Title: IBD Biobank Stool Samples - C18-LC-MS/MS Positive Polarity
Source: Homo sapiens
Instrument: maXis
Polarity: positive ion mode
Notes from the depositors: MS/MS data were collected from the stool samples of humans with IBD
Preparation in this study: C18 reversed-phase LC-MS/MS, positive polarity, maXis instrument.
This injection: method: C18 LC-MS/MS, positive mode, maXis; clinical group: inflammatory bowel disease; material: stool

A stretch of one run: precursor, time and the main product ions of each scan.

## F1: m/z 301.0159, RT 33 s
107.0601[0.122]|108.0682[0.243]|169.0620[0.086]|185.0829[0.484]|186.0900[1.000]|187.0915[0.111]|204.0323[0.138]|219.0445[0.081]|221.0590[0.513]|223.0575[0.179]

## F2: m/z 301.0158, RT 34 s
107.0612[0.117]|108.0684[0.247]|185.0822[0.692]|186.0899[1.000]|187.0941[0.124]|204.0327[0.159]|219.0432[0.131]|221.0593[0.728]|222.0625[0.079]|223.0553[0.155]

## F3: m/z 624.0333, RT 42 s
393.9695[0.048]|413.9779[0.026]|455.9876[0.036]|475.9926[0.043]|477.9890[0.072]|540.0043[0.136]|541.0063[0.027]|558.0168[0.045]|622.0291[1.000]|624.0298[0.045]

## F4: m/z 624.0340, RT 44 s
331.9527[0.026]|393.9715[0.040]|415.9715[0.025]|455.9870[0.034]|475.9925[0.036]|477.9898[0.052]|540.0041[0.161]|558.0151[0.052]|622.0289[1.000]|624.0352[0.024]

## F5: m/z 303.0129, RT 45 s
107.0611[0.148]|108.0678[0.260]|169.0629[0.091]|185.0819[0.577]|186.0896[1.000]|187.0926[0.220]|204.0330[0.153]|221.0581[0.479]|222.0618[0.110]|223.0558[0.263]

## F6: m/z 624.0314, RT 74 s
331.9542[0.023]|393.9698[0.036]|413.9763[0.026]|455.9864[0.036]|475.9924[0.024]|477.9876[0.077]|540.0056[0.149]|558.0169[0.052]|622.0290[1.000]|624.0292[0.025]

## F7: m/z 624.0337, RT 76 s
351.9605[0.023]|393.9693[0.035]|413.9765[0.030]|455.9871[0.030]|475.9930[0.041]|477.9890[0.057]|540.0062[0.124]|558.0152[0.045]|622.0290[1.000]|624.0319[0.034]

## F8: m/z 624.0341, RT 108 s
331.9538[0.030]|393.9716[0.037]|413.9767[0.021]|415.9726[0.028]|455.9861[0.036]|475.9931[0.042]|477.9894[0.057]|540.0059[0.144]|558.0146[0.066]|622.0292[1.000]

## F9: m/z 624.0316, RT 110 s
289.9429[0.027]|393.9705[0.048]|413.9766[0.032]|455.9863[0.030]|475.9934[0.032]|477.9877[0.057]|540.0053[0.149]|558.0137[0.051]|622.0292[1.000]|624.0349[0.031]

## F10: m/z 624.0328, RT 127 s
331.9530[0.024]|393.9699[0.033]|413.9791[0.021]|455.9886[0.030]|475.9937[0.031]|477.9893[0.065]|540.0049[0.135]|558.0139[0.059]|622.0285[1.000]|624.0345[0.031]

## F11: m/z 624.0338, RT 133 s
393.9682[0.029]|413.9751[0.019]|415.9720[0.035]|455.9862[0.036]|475.9906[0.034]|477.9898[0.061]|540.0049[0.126]|558.0151[0.039]|622.0288[1.000]|624.0312[0.031]

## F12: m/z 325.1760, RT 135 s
108.0477[0.202]|129.1051[0.202]|136.0744[0.168]|143.0914[0.162]|146.0671[0.146]|207.1137[1.000]|220.1463[0.128]|225.1216[0.151]|269.1290[0.182]|325.1772[0.734]

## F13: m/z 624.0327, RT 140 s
393.9730[0.024]|413.9751[0.026]|455.9870[0.025]|475.9919[0.047]|477.9880[0.058]|540.0051[0.122]|541.0099[0.019]|558.0142[0.042]|622.0289[1.000]|624.0324[0.019]

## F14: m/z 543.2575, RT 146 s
110.0697[0.217]|195.0846[0.089]|237.1298[0.047]|279.1297[1.000]|280.1326[0.141]|324.1262[0.053]|336.1971[0.157]|439.1484[0.181]|482.1913[0.045]|510.1841[0.102]

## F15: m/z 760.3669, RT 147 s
159.0739[0.271]|242.1441[0.154]|287.1302[1.000]|288.1328[0.158]|400.2118[0.285]|457.2316[0.151]|474.2439[0.320]|572.2538[0.214]|643.2902[0.197]|760.3679[0.256]

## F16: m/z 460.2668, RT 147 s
129.1008[0.327]|130.0476[0.437]|136.0728[0.420]|142.0836[0.324]|147.0763[0.488]|173.1264[1.000]|187.1053[0.283]|201.1221[0.376]|217.1301[0.257]|260.1573[0.404]

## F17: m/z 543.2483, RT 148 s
110.0674[0.327]|195.0806[0.151]|279.1241[1.000]|280.1267[0.127]|324.1181[0.070]|336.1903[0.166]|393.2103[0.057]|439.1406[0.239]|440.1425[0.052]|510.1740[0.106]

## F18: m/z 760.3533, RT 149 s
101.0678[0.388]|159.0697[0.422]|287.1242[1.000]|288.1285[0.257]|400.2013[0.382]|474.2424[0.337]|485.2538[0.300]|530.1875[0.231]|625.2686[0.267]|760.3566[0.233]

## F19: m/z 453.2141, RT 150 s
116.0649[0.111]|120.0757[1.000]|121.0782[0.074]|143.0763[0.073]|161.0845[0.233]|171.0697[0.112]|189.0789[0.166]|207.1041[0.252]|265.1444[0.320]|318.1317[0.076]

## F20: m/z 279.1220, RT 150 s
103.0502[0.517]|120.0756[1.000]|128.0451[0.081]|130.0582[0.119]|138.1215[0.107]|146.0559[0.082]|148.1030[0.082]|149.0168[0.212]|221.1062[0.087]|234.1184[0.219]

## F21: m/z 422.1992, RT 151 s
107.0441[0.347]|137.0540[0.484]|147.0394[0.328]|151.0676[0.303]|161.0524[0.597]|163.0685[1.000]|181.0779[0.342]|189.0827[0.636]|207.0931[0.440]|311.1147[0.260]

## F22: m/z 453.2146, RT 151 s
120.0759[1.000]|121.0794[0.214]|129.0970[0.165]|136.0702[0.261]|143.1120[0.129]|161.0840[0.153]|173.0843[0.129]|183.1063[0.128]|207.1045[0.341]|265.1466[0.236]

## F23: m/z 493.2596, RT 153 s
155.1121[0.323]|214.1817[0.119]|229.1928[0.332]|251.0585[0.262]|265.0749[0.993]|266.0774[0.143]|419.1785[0.135]|450.2181[0.129]|464.2321[0.118]|493.2586[1.000]

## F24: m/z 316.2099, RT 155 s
112.0723[0.026]|132.0963[0.100]|157.1270[1.000]|158.1288[0.116]|185.1219[0.124]|188.0618[0.042]|241.1276[0.023]|245.1744[0.107]|246.1748[0.033]|254.0851[0.026]

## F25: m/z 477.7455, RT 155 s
120.0769[0.481]|129.0614[0.519]|129.0972[1.000]|155.0756[0.420]|187.0967[0.418]|213.0776[0.548]|224.0916[0.427]|260.1845[0.369]|341.1690[0.512]|472.2532[0.636]

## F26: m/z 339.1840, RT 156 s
126.0896[0.137]|136.0732[0.312]|137.0560[0.069]|137.0770[0.098]|151.0730[0.116]|164.0681[0.187]|182.0778[0.117]|194.1138[0.095]|196.0926[1.000]|197.0761[0.360]

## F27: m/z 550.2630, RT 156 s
110.0690[0.289]|120.0778[0.231]|129.0978[0.306]|136.0739[0.179]|179.0685[0.198]|196.0930[0.231]|215.1358[0.162]|293.1438[1.000]|294.1483[0.203]|336.1945[0.229]

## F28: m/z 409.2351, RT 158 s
110.0716[0.558]|120.0804[1.000]|136.0754[0.355]|186.0899[0.361]|204.1072[0.262]|209.1034[0.321]|217.1335[0.379]|233.1619[0.390]|249.1225[0.346]|256.0481[0.264]

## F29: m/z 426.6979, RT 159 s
130.0572[0.283]|131.0743[0.219]|132.0733[0.402]|159.0826[1.000]|170.0497[0.500]|187.0739[0.167]|197.0919[0.513]|214.1178[0.192]|216.1000[0.285]|345.2039[0.200]

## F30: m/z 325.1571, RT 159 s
110.0646[0.077]|120.0749[0.082]|126.0845[0.342]|136.0682[1.000]|137.0536[0.232]|164.0613[0.566]|165.0442[0.241]|165.0657[0.068]|182.0710[0.426]|200.0786[0.098]

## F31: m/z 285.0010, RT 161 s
92.0431[0.179]|108.0371[0.922]|109.0401[0.064]|130.0077[0.152]|132.0045[0.044]|156.0006[1.000]|157.0027[0.060]|157.9964[0.041]|184.0620[0.018]|219.0262[0.025]

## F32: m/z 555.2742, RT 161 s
155.0712[0.076]|183.1358[0.085]|227.0869[0.053]|229.1382[1.000]|230.1400[0.176]|240.1170[0.043]|284.1030[0.061]|301.1272[0.042]|355.1350[0.077]|412.1534[0.042]

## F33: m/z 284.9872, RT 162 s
92.0384[0.173]|108.0316[1.000]|109.0340[0.072]|130.0007[0.131]|131.9971[0.038]|155.9925[0.967]|156.9944[0.047]|157.9887[0.028]|184.0510[0.017]|219.0149[0.017]

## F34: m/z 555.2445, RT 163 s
129.0856[0.151]|155.9916[0.208]|183.1248[0.204]|229.1267[1.000]|230.1296[0.369]|240.1057[0.126]|271.0816[0.128]|284.9837[0.248]|355.1161[0.198]|553.2695[0.440]

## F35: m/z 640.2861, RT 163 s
129.0850[0.166]|155.0632[0.081]|155.9913[0.122]|183.1264[0.094]|194.0552[0.097]|212.0652[0.088]|229.1264[1.000]|230.1307[0.132]|284.9843[0.118]|420.1614[0.082]

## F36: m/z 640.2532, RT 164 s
129.0777[0.249]|155.9840[0.258]|157.0650[0.253]|171.0836[0.203]|201.0864[0.277]|212.0560[0.236]|227.0623[0.230]|229.1130[1.000]|244.0888[0.244]|355.1203[0.264]

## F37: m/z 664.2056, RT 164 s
92.0324[0.189]|110.0490[0.254]|120.0604[0.478]|136.0490[0.239]|155.9825[0.913]|201.0891[0.189]|284.9689[1.000]|286.9668[0.431]|376.1548[0.224]|381.1206[0.198]

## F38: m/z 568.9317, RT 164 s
108.0253[0.083]|129.9938[0.023]|155.9841[1.000]|156.9865[0.066]|157.9788[0.056]|229.1121[0.018]|284.9706[0.729]|285.9714[0.095]|286.9666[0.240]|287.9703[0.022]

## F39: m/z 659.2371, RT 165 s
108.0245[0.348]|120.0587[0.307]|155.9840[0.523]|182.0475[0.281]|185.0580[0.260]|201.0905[0.330]|228.0914[0.285]|229.1136[1.000]|284.9680[0.435]|299.1541[0.291]

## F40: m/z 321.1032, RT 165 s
108.0714[0.295]|150.0780[0.209]|180.0869[0.409]|196.0795[1.000]|226.0522[0.393]|229.0802[0.211]|241.0756[0.553]|255.0975[0.281]|256.0728[0.232]|321.1047[0.238]

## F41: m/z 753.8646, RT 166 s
136.0630[0.113]|187.0879[0.102]|200.1225[0.204]|228.1130[0.296]|229.1349[1.000]|230.1388[0.131]|284.9956[0.151]|299.1441[0.296]|533.7360[0.208]|534.2390[0.121]

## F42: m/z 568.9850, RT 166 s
108.0350[0.155]|120.0695[0.038]|136.0626[0.079]|155.9984[1.000]|284.9962[0.693]|285.1036[0.059]|285.9984[0.083]|286.9931[0.158]|339.1321[0.042]|567.2458[0.054]

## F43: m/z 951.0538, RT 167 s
110.0659[0.554]|126.0488[0.351]|157.0554[0.401]|174.0787[0.748]|202.0736[1.000]|204.0790[0.440]|247.1167[0.546]|313.0996[0.386]|331.1096[0.575]|460.1478[0.500]

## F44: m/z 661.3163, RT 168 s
120.0767[0.325]|129.0979[0.372]|159.0837[0.404]|215.1289[1.000]|229.1425[0.466]|261.1464[0.578]|272.1608[0.414]|299.1566[0.271]|302.1550[0.392]|303.1580[0.337]

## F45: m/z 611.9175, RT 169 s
125.0569[0.341]|130.0534[0.389]|136.0617[0.319]|159.0766[0.803]|171.1336[1.000]|199.1268[0.411]|235.0933[0.282]|243.1103[0.301]|256.1212[0.512]|284.1123[0.711]

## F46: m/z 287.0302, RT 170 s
92.0409[0.264]|108.0350[1.000]|109.0383[0.191]|117.0685[0.126]|132.0013[0.130]|153.0061[0.139]|155.9973[0.678]|157.9959[0.137]|179.9909[0.114]|287.0300[0.268]

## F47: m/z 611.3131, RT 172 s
166.0782[0.222]|344.1534[0.226]|345.1642[0.942]|346.1644[0.238]|470.2402[1.000]|471.2436[0.270]|484.2192[0.176]|486.2370[0.685]|487.2407[0.228]|611.3125[0.959]

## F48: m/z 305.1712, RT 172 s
120.0747[0.173]|124.0686[0.229]|136.0694[0.277]|137.0532[0.170]|138.0857[0.209]|166.0775[0.333]|180.0937[1.000]|242.1052[0.175]|243.0669[0.172]|245.1532[0.195]

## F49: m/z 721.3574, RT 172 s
126.0549[0.178]|133.0806[0.380]|159.0822[0.187]|177.1037[0.369]|180.0978[0.312]|182.0726[0.261]|219.1234[0.179]|305.1710[0.233]|316.1318[0.198]|721.3560[1.000]

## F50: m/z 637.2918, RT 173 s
271.1315[0.035]|343.1484[0.382]|344.1566[1.000]|345.1595[0.197]|346.1645[0.029]|469.2342[0.156]|470.2374[0.049]|512.2132[0.090]|513.2170[0.053]|637.2927[0.232]

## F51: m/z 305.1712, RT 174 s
120.0731[0.164]|122.0554[0.299]|138.0847[0.324]|164.0623[0.238]|166.0780[0.180]|180.0928[1.000]|202.1118[0.183]|230.1086[0.251]|245.1525[0.223]|272.1130[0.170]

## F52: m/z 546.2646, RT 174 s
132.0724[0.190]|144.0740[0.268]|157.1277[0.148]|159.0835[1.000]|160.0860[0.167]|180.0943[0.188]|229.1069[0.176]|274.1066[0.214]|301.1417[0.377]|318.1678[0.193]

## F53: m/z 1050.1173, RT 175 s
132.0952[0.171]|157.1263[0.215]|174.0795[0.202]|185.1195[0.405]|202.0734[0.343]|204.0789[0.135]|245.1750[1.000]|246.1769[0.156]|331.1094[0.142]|460.1441[0.215]

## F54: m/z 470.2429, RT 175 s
120.0735[0.038]|166.0782[0.155]|180.0926[0.106]|285.1468[0.081]|344.1567[0.154]|345.1643[1.000]|346.1134[0.072]|346.1684[0.216]|347.1668[0.049]|470.2431[0.376]

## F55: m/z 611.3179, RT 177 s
301.1408[0.135]|329.1348[0.102]|343.1507[0.215]|344.1591[0.483]|345.1608[0.109]|468.2292[1.000]|469.2327[0.320]|470.2356[0.089]|593.3072[0.510]|594.3090[0.252]

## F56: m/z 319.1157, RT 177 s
148.0699[0.440]|188.0638[0.412]|190.0792[0.321]|214.0778[0.679]|216.0914[0.389]|227.1077[0.309]|228.0927[0.503]|230.1073[0.383]|256.0858[1.000]|258.1017[0.670]

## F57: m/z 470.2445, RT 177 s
166.0782[0.106]|180.0944[0.154]|210.1037[0.110]|227.1628[0.094]|301.1429[0.113]|344.1580[0.095]|345.1656[1.000]|346.1131[0.127]|346.1699[0.290]|470.2429[0.415]

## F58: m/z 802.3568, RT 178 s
228.1261[0.137]|229.1108[0.100]|246.1348[0.253]|256.1353[0.299]|274.1083[0.217]|284.1291[0.525]|371.1561[0.100]|412.1827[0.413]|529.2560[1.000]|530.2588[0.287]

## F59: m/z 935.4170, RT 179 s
159.0856[0.581]|228.1263[0.436]|246.1345[0.469]|256.1342[0.332]|284.1289[0.592]|412.1812[0.628]|529.2568[1.000]|530.2595[0.380]|807.3680[0.828]|808.3679[0.481]

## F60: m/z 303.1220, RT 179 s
138.0858[0.287]|162.0492[0.371]|180.0946[1.000]|200.1008[0.275]|227.1101[0.226]|228.0925[0.371]|241.0842[0.297]|255.1044[0.340]|256.0881[0.359]|258.1032[0.532]

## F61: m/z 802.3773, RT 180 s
228.1313[0.194]|229.1158[0.169]|246.1404[0.315]|256.1414[0.437]|274.1157[0.235]|284.1361[0.674]|301.1621[0.136]|412.1925[0.508]|529.2691[1.000]|530.2724[0.325]

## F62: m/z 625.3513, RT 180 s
301.1513[0.113]|329.1455[0.069]|343.1608[0.131]|344.1686[0.360]|345.1719[0.085]|468.2431[1.000]|469.2468[0.309]|593.3254[0.599]|594.3276[0.216]|622.0200[0.100]

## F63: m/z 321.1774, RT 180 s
108.0794[0.794]|136.0745[0.526]|150.0896[0.759]|162.0532[0.250]|168.0995[0.413]|188.0679[0.338]|214.0834[0.594]|228.0979[0.463]|256.0943[1.000]|257.0963[0.252]

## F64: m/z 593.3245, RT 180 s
166.0844[0.033]|343.1614[0.288]|344.1685[0.389]|345.1767[0.555]|346.1791[0.074]|468.2427[0.074]|469.2485[0.068]|470.2599[1.000]|471.2624[0.207]|593.3245[0.142]

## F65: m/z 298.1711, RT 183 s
126.0886[0.484]|152.0655[0.393]|166.0819[0.700]|178.0815[0.303]|180.0974[0.315]|225.1344[0.391]|271.1357[0.308]|272.1455[0.307]|285.1525[1.000]|286.1578[0.306]

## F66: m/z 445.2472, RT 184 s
126.0881[0.231]|128.0700[0.369]|168.0971[0.273]|173.0880[0.188]|180.0958[0.242]|196.0000[0.188]|233.0601[0.203]|279.1677[0.212]|324.1338[0.195]|430.3209[1.000]

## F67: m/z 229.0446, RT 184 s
128.0592[0.312]|129.0667[0.190]|131.0466[0.129]|139.0518[0.246]|155.0555[0.118]|157.0612[1.000]|158.0651[0.139]|184.0471[0.150]|185.0559[0.372]|229.0453[0.185]

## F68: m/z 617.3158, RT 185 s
147.0419[1.000]|148.0439[0.264]|202.0791[0.264]|287.0479[0.421]|308.0211[0.254]|309.0311[0.397]|331.0712[0.612]|361.0147[0.246]|492.2348[0.281]|617.3142[0.308]

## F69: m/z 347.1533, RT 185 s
119.0451[0.354]|120.0499[0.233]|147.0417[1.000]|148.0422[0.225]|149.0545[0.139]|198.0827[0.263]|240.0887[0.185]|255.1062[0.598]|256.1169[0.148]|297.1158[0.219]

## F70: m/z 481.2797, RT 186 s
137.0953[0.573]|161.1336[0.830]|187.1482[0.687]|241.1591[0.569]|243.1373[0.652]|303.1604[0.555]|309.1834[0.719]|315.2311[1.000]|327.1948[0.564]|375.2535[0.703]

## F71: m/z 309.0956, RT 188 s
147.1197[0.075]|205.0773[0.102]|206.0826[0.278]|207.0911[0.178]|235.0875[0.175]|263.0811[1.000]|264.0828[0.319]|265.0865[0.103]|281.0922[0.090]|282.0975[0.089]

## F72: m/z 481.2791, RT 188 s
161.1311[0.627]|187.1490[0.615]|201.1643[0.744]|203.1055[0.883]|233.1539[0.785]|243.1364[0.753]|259.1690[0.576]|297.1863[0.612]|315.2317[1.000]|375.2490[0.642]

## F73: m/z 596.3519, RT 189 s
119.0490[0.094]|147.0442[1.000]|148.0476[0.109]|287.0554[0.491]|288.0577[0.109]|291.0849[0.058]|345.1807[0.208]|470.2642[0.319]|471.2689[0.080]|596.3501[0.084]

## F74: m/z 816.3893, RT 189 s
242.1461[0.418]|243.1306[0.295]|256.1401[0.743]|260.1572[0.467]|274.1166[0.604]|284.1361[0.875]|301.1642[0.212]|412.1907[0.694]|543.2847[1.000]|544.2830[0.441]

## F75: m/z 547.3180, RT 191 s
255.1457[0.109]|271.1395[0.124]|272.1475[0.366]|297.1554[0.486]|298.1630[1.000]|299.1664[0.261]|420.2180[0.116]|422.2373[0.509]|423.2396[0.302]|547.3168[0.484]

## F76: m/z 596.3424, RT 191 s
119.0479[0.056]|147.0420[1.000]|148.0449[0.105]|287.0504[0.354]|288.0536[0.077]|291.0827[0.074]|345.1759[0.139]|470.2574[0.207]|471.2607[0.078]|596.3414[0.062]

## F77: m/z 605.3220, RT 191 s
180.0987[0.327]|301.1495[0.348]|315.1297[0.154]|317.1453[0.397]|357.1758[1.000]|358.1794[0.633]|359.1883[0.422]|482.2523[0.426]|483.2597[0.165]|605.3218[0.271]

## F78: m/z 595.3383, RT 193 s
147.0417[1.000]|165.0501[0.100]|287.0497[0.394]|288.0530[0.112]|291.0769[0.105]|344.1661[0.101]|345.1742[0.467]|470.2560[0.524]|471.2572[0.141]|595.3340[0.496]

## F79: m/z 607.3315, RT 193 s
180.0988[0.284]|301.1494[0.395]|303.1671[0.231]|317.1425[0.288]|357.1754[0.708]|358.1825[1.000]|359.1871[0.312]|482.2578[0.348]|483.2621[0.264]|607.3396[0.333]

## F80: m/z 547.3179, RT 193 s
126.0865[0.255]|272.1470[0.536]|297.1565[0.319]|298.1600[1.000]|299.1674[0.466]|420.2260[0.292]|421.2290[0.304]|422.2352[0.435]|545.3001[0.246]|547.3152[0.325]

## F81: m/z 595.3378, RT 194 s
147.0417[1.000]|148.0431[0.157]|149.0514[0.121]|287.0493[0.588]|345.1756[0.686]|452.1223[0.113]|470.2545[0.974]|471.2593[0.364]|593.3359[0.166]|595.3392[0.786]

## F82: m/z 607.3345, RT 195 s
180.0998[0.422]|301.1471[0.316]|357.1768[0.340]|358.1807[0.467]|359.1879[0.668]|410.1290[0.253]|482.2584[0.188]|484.2704[1.000]|485.2755[0.228]|607.3368[0.239]

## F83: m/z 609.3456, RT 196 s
180.0993[1.000]|301.1501[0.325]|303.1669[0.408]|358.1798[0.350]|359.1885[0.842]|468.2405[0.396]|484.2724[0.899]|485.2723[0.418]|607.2073[0.544]|609.3523[0.532]

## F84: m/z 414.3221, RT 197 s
180.0924[0.043]|189.0835[0.037]|257.1275[0.045]|264.0745[0.039]|273.0289[0.041]|310.1364[0.036]|312.1771[0.040]|317.2125[0.040]|331.2023[0.054]|414.3225[1.000]

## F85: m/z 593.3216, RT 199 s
289.1502[0.191]|301.1513[0.291]|329.1449[0.208]|343.1584[0.362]|344.1668[0.860]|345.1728[0.233]|468.2408[0.871]|469.2433[0.329]|470.2538[0.392]|593.3215[1.000]

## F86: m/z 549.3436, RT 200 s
227.1539[0.019]|299.1757[0.553]|300.1833[1.000]|301.1863[0.251]|302.1904[0.019]|424.2585[0.132]|425.2662[0.232]|426.2705[0.062]|427.2769[0.017]|549.3431[0.235]

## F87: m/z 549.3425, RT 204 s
166.0861[0.060]|295.1511[0.068]|299.1764[0.546]|300.1819[1.000]|301.1885[0.569]|424.2587[0.211]|425.2641[0.384]|426.2737[0.513]|427.2832[0.144]|549.3428[0.333]

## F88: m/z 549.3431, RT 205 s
227.1533[0.074]|299.1743[0.606]|300.1832[1.000]|301.1888[0.341]|302.1839[0.083]|424.2565[0.301]|425.2636[0.266]|426.2735[0.475]|547.3134[0.083]|549.3389[0.274]

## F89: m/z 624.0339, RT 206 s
393.9705[0.025]|415.9750[0.019]|455.9854[0.034]|475.9962[0.026]|477.9899[0.049]|540.0054[0.145]|541.0064[0.026]|558.0153[0.034]|622.0292[1.000]|624.0348[0.025]

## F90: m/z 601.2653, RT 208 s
230.1524[0.192]|243.1135[0.188]|269.1252[0.206]|285.1274[0.211]|297.1235[0.466]|299.1387[1.000]|300.1414[0.654]|301.1526[0.277]|478.1872[0.200]|587.2816[0.292]

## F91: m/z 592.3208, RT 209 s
147.0430[0.147]|297.1220[0.199]|298.1273[0.100]|299.1395[0.425]|464.2164[0.319]|465.2234[0.206]|466.2319[1.000]|467.2358[0.420]|468.2435[0.127]|589.2925[0.165]

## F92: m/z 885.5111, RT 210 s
177.0532[0.171]|343.1616[0.144]|468.2473[0.167]|469.2489[0.143]|470.2659[0.168]|593.3516[0.211]|758.3995[0.127]|760.4248[0.198]|883.4905[0.182]|885.5086[1.000]

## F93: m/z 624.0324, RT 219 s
393.9702[0.025]|413.9754[0.026]|415.9714[0.025]|455.9859[0.043]|475.9942[0.039]|477.9870[0.056]|540.0051[0.142]|558.0156[0.047]|622.0287[1.000]|624.0333[0.020]

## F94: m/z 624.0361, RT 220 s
351.9595[0.024]|393.9697[0.042]|415.9736[0.021]|455.9870[0.038]|475.9899[0.032]|477.9877[0.052]|540.0068[0.106]|541.0092[0.025]|558.0164[0.039]|622.0298[1.000]

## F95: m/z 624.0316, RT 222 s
331.9545[0.028]|393.9736[0.059]|415.9733[0.023]|455.9877[0.025]|475.9930[0.025]|477.9882[0.059]|540.0055[0.136]|558.0178[0.061]|622.0302[1.000]|624.0358[0.027]

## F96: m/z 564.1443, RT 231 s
107.0890[0.096]|275.1964[0.103]|297.0978[0.144]|331.2160[0.100]|419.6529[0.097]|436.5062[0.118]|505.1269[0.471]|506.1374[0.183]|506.2122[0.096]|564.1442[1.000]

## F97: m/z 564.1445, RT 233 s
313.2029[0.077]|446.1147[0.084]|471.1174[0.080]|502.6586[0.096]|504.1461[0.090]|505.1296[0.588]|506.1318[0.224]|548.2034[0.090]|562.1582[0.089]|564.1470[1.000]

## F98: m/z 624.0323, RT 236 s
393.9686[0.041]|413.9781[0.028]|415.9731[0.024]|455.9850[0.042]|475.9904[0.026]|477.9887[0.060]|540.0065[0.139]|558.0134[0.056]|622.0292[1.000]|624.0364[0.024]

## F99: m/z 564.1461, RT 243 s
319.9018[0.126]|331.1014[0.174]|362.2134[0.183]|421.2345[0.193]|439.7722[0.131]|450.0739[0.147]|483.1836[0.174]|505.1324[0.548]|506.1349[0.346]|564.1436[1.000]

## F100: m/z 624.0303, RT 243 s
393.9695[0.032]|413.9734[0.029]|415.9737[0.029]|475.9955[0.027]|477.9892[0.047]|540.0062[0.133]|541.0086[0.028]|558.0169[0.050]|622.0284[1.000]|624.0339[0.033]
